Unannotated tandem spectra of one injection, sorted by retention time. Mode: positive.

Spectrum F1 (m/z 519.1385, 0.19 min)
masses = { 73.047, 82.923, 82.928, 91.058, 98.860, 149.045, 167.055, 239.095, 281.050, 287.146, 295.287, 299.061, 301.027, 344.975, 359.027, 393.670, 415.037, 424.673 };
heights = { 7, 4, 4, 17, 3, 9, 44, 7, 12, 4, 4, 100, 4, 19, 11, 4, 12, 6 };

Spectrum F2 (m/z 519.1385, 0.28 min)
masses = { 73.047, 84.026, 85.937, 91.058, 149.045, 167.055, 223.063, 239.096, 271.950, 281.051, 283.029, 299.061, 335.655, 335.692, 344.976, 359.028, 415.036, 424.727, 502.452 };
heights = { 9, 3, 3, 15, 10, 32, 5, 10, 4, 11, 4, 100, 6, 15, 19, 11, 16, 4, 4 };

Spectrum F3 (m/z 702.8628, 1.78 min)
masses = { 90.977, 158.964, 226.951, 294.939, 362.926, 430.914 };
heights = { 6, 13, 100, 5, 19, 5 };

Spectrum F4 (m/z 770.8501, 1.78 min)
masses = { 90.977, 158.964, 226.951, 242.926, 294.939, 362.926, 430.914 };
heights = { 6, 10, 100, 2, 6, 25, 9 };

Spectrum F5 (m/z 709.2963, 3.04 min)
masses = { 99.024, 101.954, 255.186, 302.928, 311.731, 351.170, 400.080, 521.557, 661.875, 709.294 };
heights = { 3, 4, 4, 4, 4, 100, 5, 4, 5, 31 };

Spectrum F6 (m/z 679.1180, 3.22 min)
masses = { 120.106, 219.019, 237.028, 322.329, 327.014, 345.027, 363.058, 381.028, 411.042, 413.054, 453.053, 471.060, 553.900, 633.112 };
heights = { 4, 9, 11, 5, 9, 30, 11, 7, 5, 5, 6, 100, 5, 60 };

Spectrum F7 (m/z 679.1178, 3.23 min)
masses = { 75.876, 209.223, 219.018, 237.027, 255.844, 345.027, 351.169, 352.332, 381.027, 411.040, 423.038, 471.060, 489.308, 531.080, 547.577, 633.112 };
heights = { 4, 5, 10, 6, 4, 23, 9, 5, 11, 8, 5, 100, 5, 6, 4, 62 };

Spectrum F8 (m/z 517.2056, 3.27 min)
masses = { 82.878, 82.925, 90.077, 213.100, 241.094, 255.110, 299.100, 305.816, 321.787 };
heights = { 4, 4, 4, 8, 8, 79, 100, 5, 5 };

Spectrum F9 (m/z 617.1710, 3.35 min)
masses = { 346.685, 361.165, 455.095, 455.796, 617.163 };
heights = { 7, 7, 31, 8, 100 };

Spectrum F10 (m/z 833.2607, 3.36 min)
masses = { 163.048, 183.984, 188.071, 205.097, 305.067 };
heights = { 3, 3, 100, 53, 11 };

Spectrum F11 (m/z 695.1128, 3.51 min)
masses = { 219.017, 247.180, 325.003, 343.010, 361.022, 363.062, 379.032, 380.114, 403.034, 427.033, 445.044, 457.037, 469.043, 486.987, 487.055, 492.028, 505.065, 523.075, 533.232, 541.089, 542.166, 560.176, 565.087, 575.038, 589.085, 591.097, 609.111, 631.096, 638.502, 649.107, 667.117, 677.278, 685.132 };
heights = { 3, 4, 3, 2, 17, 3, 9, 3, 2, 5, 2, 2, 6, 4, 56, 3, 17, 8, 3, 9, 7, 6, 5, 2, 3, 6, 3, 6, 2, 100, 32, 3, 3 };

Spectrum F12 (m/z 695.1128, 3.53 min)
masses = { 219.017, 247.180, 271.059, 361.023, 363.059, 379.034, 403.030, 427.033, 439.036, 469.043, 471.326, 487.055, 492.025, 505.063, 523.076, 533.230, 541.086, 542.165, 560.175, 565.083, 591.105, 631.095, 649.107, 667.116, 677.266, 685.128 };
heights = { 3, 6, 4, 16, 4, 10, 3, 4, 3, 4, 3, 40, 4, 17, 9, 7, 8, 11, 7, 7, 4, 4, 100, 29, 7, 4 };

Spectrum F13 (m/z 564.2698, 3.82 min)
masses = { 208.060, 255.065, 256.068, 278.138, 287.139, 418.121 };
heights = { 3, 80, 100, 41, 20, 3 };

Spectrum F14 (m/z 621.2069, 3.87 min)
masses = { 287.055, 323.140, 324.142, 459.155, 460.158 };
heights = { 2, 3, 3, 22, 100 };

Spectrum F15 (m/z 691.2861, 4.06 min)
masses = { 195.001, 196.154, 287.055, 405.203, 477.575, 511.223, 529.229, 556.181, 566.249, 677.642, 691.286 };
heights = { 4, 4, 9, 8, 4, 62, 7, 11, 4, 5, 100 };

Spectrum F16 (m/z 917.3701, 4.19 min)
masses = { 99.106, 103.105, 191.117, 210.800, 216.232, 240.937, 242.164, 287.055, 288.059, 289.060, 307.059, 449.109, 463.543, 469.115, 481.297, 522.215, 525.199, 527.218, 532.703, 539.220, 540.228, 541.234, 546.726, 709.632, 737.306, 755.320, 865.667, 917.369 };
heights = { 2, 2, 5, 2, 2, 2, 2, 55, 20, 3, 4, 4, 2, 6, 2, 3, 3, 3, 2, 10, 11, 5, 2, 2, 64, 6, 3, 100 };

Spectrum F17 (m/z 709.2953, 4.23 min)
masses = { 140.069, 207.240, 210.907, 285.077, 367.117, 380.111, 412.138, 425.312, 515.217, 524.153, 542.166, 547.243, 574.192, 620.092, 677.267, 709.296 };
heights = { 2, 2, 2, 4, 5, 10, 2, 2, 3, 4, 36, 18, 3, 2, 7, 100 };

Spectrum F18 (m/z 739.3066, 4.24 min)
masses = { 77.088, 82.928, 109.939, 122.146, 191.119, 241.053, 269.080, 356.757, 362.267, 410.122, 451.433, 554.167, 572.176, 577.258, 707.282, 739.308 };
heights = { 5, 7, 6, 7, 6, 7, 8, 7, 7, 18, 7, 9, 44, 11, 14, 100 };

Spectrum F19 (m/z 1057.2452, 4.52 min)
masses = { 85.029, 153.018, 273.039, 285.039, 287.054, 297.039, 301.070, 303.049, 435.070, 463.122, 465.102, 541.077, 569.071, 587.081, 749.133 };
heights = { 2, 8, 8, 6, 10, 28, 4, 21, 7, 2, 5, 3, 26, 100, 12 };

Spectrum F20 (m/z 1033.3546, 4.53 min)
masses = { 109.029, 127.039, 137.096, 151.112, 165.127, 191.143, 209.153, 213.039, 271.060, 313.071, 351.086, 379.081, 433.113, 501.101, 519.112, 627.135, 645.142, 663.154, 789.184, 825.215 };
heights = { 3, 6, 3, 3, 4, 4, 45, 3, 100, 3, 2, 4, 11, 4, 3, 8, 7, 7, 3, 3 };

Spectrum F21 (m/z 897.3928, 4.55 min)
masses = { 64.086, 76.946, 98.096, 113.046, 153.018, 245.860, 261.196, 271.060, 287.055, 297.198, 300.085, 568.209, 571.090, 572.091, 573.093, 703.316, 730.262, 735.133, 735.337, 746.378, 865.363, 897.391 };
heights = { 2, 2, 3, 3, 3, 2, 15, 4, 7, 2, 2, 20, 11, 21, 34, 11, 26, 3, 15, 3, 14, 100 };

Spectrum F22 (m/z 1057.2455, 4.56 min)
masses = { 85.029, 153.018, 273.039, 285.039, 287.055, 297.039, 302.042, 303.050, 405.060, 435.071, 541.079, 569.071, 587.082, 749.135 };
heights = { 2, 4, 7, 9, 6, 30, 3, 26, 3, 7, 3, 25, 100, 13 };

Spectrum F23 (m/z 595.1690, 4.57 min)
masses = { 71.050, 85.029, 147.044, 271.060, 287.055, 329.065, 449.108 };
heights = { 3, 8, 14, 17, 100, 2, 7 };

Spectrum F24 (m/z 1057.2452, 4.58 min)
masses = { 153.018, 273.039, 285.039, 287.054, 297.039, 303.050, 405.060, 435.071, 541.075, 569.071, 587.082, 749.133 };
heights = { 5, 7, 9, 6, 29, 28, 2, 6, 2, 27, 100, 15 };

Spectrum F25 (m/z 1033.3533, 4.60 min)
masses = { 127.039, 133.101, 137.096, 191.143, 209.153, 271.060, 313.070, 351.086, 379.081, 433.113, 461.195, 501.102, 519.113, 561.124, 609.123, 627.134, 645.145, 663.155, 789.186, 807.197, 825.209 };
heights = { 3, 7, 4, 9, 5, 100, 3, 3, 5, 11, 3, 4, 3, 2, 2, 12, 9, 7, 4, 3, 5 };

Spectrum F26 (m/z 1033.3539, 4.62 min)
masses = { 109.029, 127.039, 133.101, 137.096, 191.143, 209.154, 271.060, 313.071, 351.085, 379.082, 433.113, 501.102, 519.113, 609.124, 627.132, 645.142, 663.158, 789.182, 807.193, 825.206 };
heights = { 2, 4, 5, 3, 10, 12, 100, 3, 3, 5, 11, 6, 2, 2, 10, 8, 5, 5, 3, 5 };

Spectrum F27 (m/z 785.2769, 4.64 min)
masses = { 177.054, 191.118, 255.065, 285.075, 325.154, 351.134, 368.088, 477.165, 639.217 };
heights = { 4, 4, 5, 16, 10, 43, 2, 100, 10 };

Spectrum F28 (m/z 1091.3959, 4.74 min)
masses = { 127.039, 133.101, 137.096, 191.143, 271.060, 379.079, 433.113, 461.195, 515.153, 517.132, 541.134, 667.166, 685.173, 703.188, 721.196, 847.230 };
heights = { 6, 3, 2, 6, 100, 4, 20, 2, 3, 2, 10, 2, 4, 8, 5, 4 };

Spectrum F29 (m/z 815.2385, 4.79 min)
masses = { 221.081, 271.060, 285.075, 433.113 };
heights = { 37, 100, 7, 13 };

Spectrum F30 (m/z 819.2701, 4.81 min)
masses = { 99.044, 107.049, 109.101, 137.096, 147.080, 161.096, 165.091, 173.044, 179.107, 189.091, 197.117, 207.101, 225.112, 271.060, 369.154, 387.166, 433.112 };
heights = { 2, 4, 2, 16, 7, 42, 67, 2, 5, 10, 3, 43, 9, 100, 8, 6, 9 };

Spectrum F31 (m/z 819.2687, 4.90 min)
masses = { 137.096, 161.096, 165.091, 207.102, 271.060, 287.055, 288.058, 289.061 };
heights = { 2, 6, 10, 6, 100, 12, 9, 5 };

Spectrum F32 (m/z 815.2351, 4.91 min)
masses = { 221.081, 263.091, 283.060, 285.076, 295.060, 307.061, 313.070, 337.070, 361.070, 379.081, 383.133, 391.081, 403.080, 421.092, 439.102, 545.144, 557.145, 575.152, 599.154, 641.166, 659.177, 665.190, 677.186, 695.193, 719.197 };
heights = { 100, 23, 3, 13, 2, 4, 6, 9, 3, 6, 10, 2, 3, 3, 2, 4, 4, 5, 6, 3, 2, 2, 3, 3, 2 };

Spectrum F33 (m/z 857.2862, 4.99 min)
masses = { 83.050, 161.096, 165.091, 175.112, 199.112, 203.106, 205.085, 215.107, 217.122, 227.106, 245.117, 263.128, 307.060, 325.070, 337.070, 349.070, 355.081, 379.081, 391.080, 403.081, 409.093, 421.091, 439.102, 445.091, 457.113, 463.103, 475.123, 481.112, 487.102, 499.125, 505.113, 523.123, 541.135, 559.145, 701.222, 719.234 };
heights = { 5, 6, 8, 4, 4, 8, 6, 7, 12, 4, 14, 7, 7, 12, 30, 6, 45, 38, 17, 24, 5, 100, 32, 10, 38, 5, 27, 16, 5, 7, 12, 51, 14, 6, 10, 14 };

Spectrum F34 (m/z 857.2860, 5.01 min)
masses = { 83.050, 137.060, 161.096, 165.091, 203.106, 205.086, 215.107, 217.122, 245.117, 263.127, 287.055, 307.060, 325.070, 337.070, 349.071, 355.081, 379.081, 391.081, 403.081, 409.092, 421.091, 427.102, 439.102, 445.091, 457.112, 463.102, 475.123, 481.112, 487.103, 499.123, 505.113, 523.123, 541.134, 559.144, 701.223, 719.232 };
heights = { 4, 4, 5, 6, 8, 5, 6, 11, 14, 6, 5, 8, 11, 29, 5, 39, 36, 16, 22, 5, 100, 5, 34, 12, 34, 5, 28, 17, 5, 8, 11, 50, 14, 5, 10, 14 };

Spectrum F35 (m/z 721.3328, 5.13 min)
masses = { 95.086, 98.097, 137.059, 233.200, 269.081, 271.062, 323.138, 339.110, 361.181, 541.197, 721.332 };
heights = { 3, 3, 3, 3, 32, 13, 5, 3, 4, 56, 100 };

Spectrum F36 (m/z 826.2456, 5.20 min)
masses = { 133.073, 160.903, 189.101, 235.952, 271.060, 286.069, 321.123, 445.141, 473.134, 474.141, 475.149, 670.481, 690.758, 747.712 };
heights = { 3, 3, 5, 3, 3, 4, 49, 3, 88, 100, 70, 4, 4, 4 };

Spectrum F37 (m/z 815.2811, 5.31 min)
masses = { 108.011, 109.135, 118.987, 148.987, 156.101, 193.050, 221.081, 263.092, 269.080, 271.845, 285.076, 293.322, 303.026, 324.932, 337.071, 421.102, 523.120, 555.141, 623.233, 670.507, 695.196, 727.759, 815.273 };
heights = { 5, 5, 6, 5, 7, 10, 100, 19, 33, 6, 29, 7, 6, 6, 8, 8, 7, 6, 21, 7, 10, 6, 89 };

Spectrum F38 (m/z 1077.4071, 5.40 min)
masses = { 109.102, 475.150, 637.207, 705.194, 831.222, 849.230, 867.243, 927.390, 1077.405 };
heights = { 2, 100, 8, 9, 5, 2, 10, 2, 13 };

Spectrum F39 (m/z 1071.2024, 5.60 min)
masses = { 127.854, 132.852, 138.906, 158.022, 269.081, 271.060, 278.156, 310.766, 325.038, 343.049, 367.048, 379.048, 385.059, 393.062, 409.060, 409.837, 421.060, 469.081, 487.091, 511.091, 529.100, 571.111, 631.131, 673.146, 747.556, 779.169, 942.051 };
heights = { 4, 4, 4, 4, 7, 10, 4, 5, 6, 5, 87, 27, 27, 8, 9, 4, 8, 100, 10, 30, 13, 12, 7, 16, 11, 4, 4 };

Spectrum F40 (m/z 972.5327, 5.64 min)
masses = { 85.029, 109.101, 129.055, 175.148, 177.164, 181.050, 189.163, 191.179, 198.076, 203.180, 205.050, 217.195, 220.097, 222.076, 229.196, 234.076, 238.107, 240.086, 248.092, 249.075, 252.086, 259.059, 262.108, 266.102, 276.087, 290.102, 291.087, 294.097, 305.066, 308.113, 322.092, 325.107, 336.109, 340.102, 354.118, 407.370 };
heights = { 12, 5, 5, 5, 7, 5, 9, 13, 7, 8, 5, 7, 46, 71, 6, 13, 5, 10, 5, 19, 11, 6, 19, 69, 52, 8, 17, 6, 6, 85, 100, 31, 15, 8, 66, 24 };

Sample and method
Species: Baptisia tinctoria
Instrument: Orbitrap Fusion
Material: flower
Setting: botanical garden, adult live plants
Study: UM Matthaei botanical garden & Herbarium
